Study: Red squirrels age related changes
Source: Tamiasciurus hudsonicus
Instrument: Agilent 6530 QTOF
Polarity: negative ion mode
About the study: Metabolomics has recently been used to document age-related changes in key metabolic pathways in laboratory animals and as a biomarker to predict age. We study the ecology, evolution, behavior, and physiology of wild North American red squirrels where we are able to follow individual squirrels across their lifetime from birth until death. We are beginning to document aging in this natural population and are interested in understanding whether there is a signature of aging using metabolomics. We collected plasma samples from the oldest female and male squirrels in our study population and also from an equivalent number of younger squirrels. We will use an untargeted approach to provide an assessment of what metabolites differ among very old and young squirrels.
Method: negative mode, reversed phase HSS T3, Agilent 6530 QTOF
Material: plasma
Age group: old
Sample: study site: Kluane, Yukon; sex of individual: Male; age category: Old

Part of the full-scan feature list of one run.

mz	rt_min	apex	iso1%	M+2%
175.021	19.61	1.7e3	-	-
283.152	19.61	1.5e3	-	-
301.202	19.62	3.6e3	21	-
553.302	19.63	3.5e3	34	12
580.326	19.64	1.5e3	37	-
569.334	19.66	1.4e3	-	-
333.207	19.68	5.2e3	23	-
995.659	19.68	1.7e3	65	51
611.373	19.68	1.7e3	44	-
437.220	19.68	1.4e3	-	-
581.220	19.68	2.7e3	31	-
633.328	19.69	2.1e3	44	28
287.222	19.69	1.6e3	-	-
594.349	19.70	1.6e3	51	-
136.894	19.71	1.4e3	-	-
311.222	19.73	4.2e3	24	-
359.208	19.73	2.0e3	-	-
317.214	19.73	1.6e3	-	-
287.613	19.73	1.5e3	-	-
604.327	19.74	8.4e3	35	15
626.313	19.74	1.5e3	-	-
627.370	19.75	2.0e3	38	-
463.270	19.76	2.8e3	29	-
523.327	19.78	4.2e3	52	-
269.839	19.78	1.9e3	-	-
592.369	19.78	1.7e3	32	-
315.198	19.78	1.4e3	-	-
384.220	19.78	1.4e3	-	-
243.197	19.78	7.7e3	15	-
175.022	19.79	2.1e3	-	-
513.298	19.79	1.5e3	-	-
479.191	19.81	2.2e3	25	-
407.280	19.82	1.8e3	-	-
443.195	19.82	1.4e3	-	-
313.238	19.84	4.8e3	25	-
289.121	19.84	1.7e3	-	-
134.864	19.84	1.4e3	-	-
233.154	19.85	5.7e3	19	-
463.196	19.85	1.5e3	30	-
351.088	19.86	5.8e3	26	-
237.150	19.86	4.6e3	-	-
287.223	19.86	3.5e3	18	-
307.153	19.86	2.4e3	-	-
417.322	19.86	1.6e3	-	-
376.264	19.86	1.5e3	-	-
297.124	19.86	1.4e3	-	-
604.328	19.88	8.4e3	36	11
215.869	19.88	2.0e3	-	-
277.145	19.88	1.5e3	-	-
134.892	19.89	3.0e3	-	-
271.835	19.89	1.5e3	-	-
484.264	19.92	1.4e3	-	-
267.196	19.93	3.1e3	18	-
221.946	19.94	2.8e3	-	-
102.956	19.94	2.4e3	-	-
621.364	19.96	4.8e3	40	17
241.180	19.96	1.8e3	-	-
455.244	19.96	1.4e3	30	-
183.139	19.97	1.7e3	-	-
277.180	19.98	8.4e3	18	-
483.243	19.98	1.6e3	-	-
345.170	19.98	1.3e3	-	-
229.180	19.98	1.9e3	-	-
663.484	20.00	1.4e3	60	-
640.179	20.01	2.8e3	33	85
542.333	20.01	2.6e3	32	15
604.203	20.02	4.7e3	38	79
827.552	20.02	4.1e3	57	20
651.484	20.02	3.7e3	46	-
415.195	20.02	2.9e3	23	-
315.253	20.02	2.4e3	25	-
239.126	20.02	1.5e3	-	-
516.518	20.02	1.4e3	-	-
611.292	20.03	2.2e3	51	-
624.259	20.03	2.0e3	63	-
527.550	20.03	1.9e3	-	-
287.221	20.03	1.8e3	-	-
242.945	20.04	1.9e3	-	-
614.233	20.04	1.8e3	47	-
215.165	20.04	1.4e3	-	-
495.260	20.07	2.0e3	-	-
233.861	20.09	2.0e3	-	-
237.149	20.11	3.2e3	19	-
637.359	20.11	1.6e3	36	-
309.207	20.13	2.2e3	-	-
269.839	20.13	1.8e3	-	-
271.835	20.13	1.5e3	-	-
209.834	20.13	1.4e3	-	-
430.318	20.15	6.0e3	31	-
217.865	20.15	1.4e3	-	-
568.287	20.16	1.4e3	-	-
556.249	20.17	3.6e3	-	-
437.220	20.18	2.5e3	32	-
634.266	20.18	2.0e3	-	-
558.248	20.18	1.6e3	46	-
393.153	20.18	1.5e3	-	-
628.247	20.18	1.5e3	32	-
325.164	20.19	4.3e3	20	-
303.180	20.19	2.3e3	24	-
376.075	20.19	2.2e3	-	-
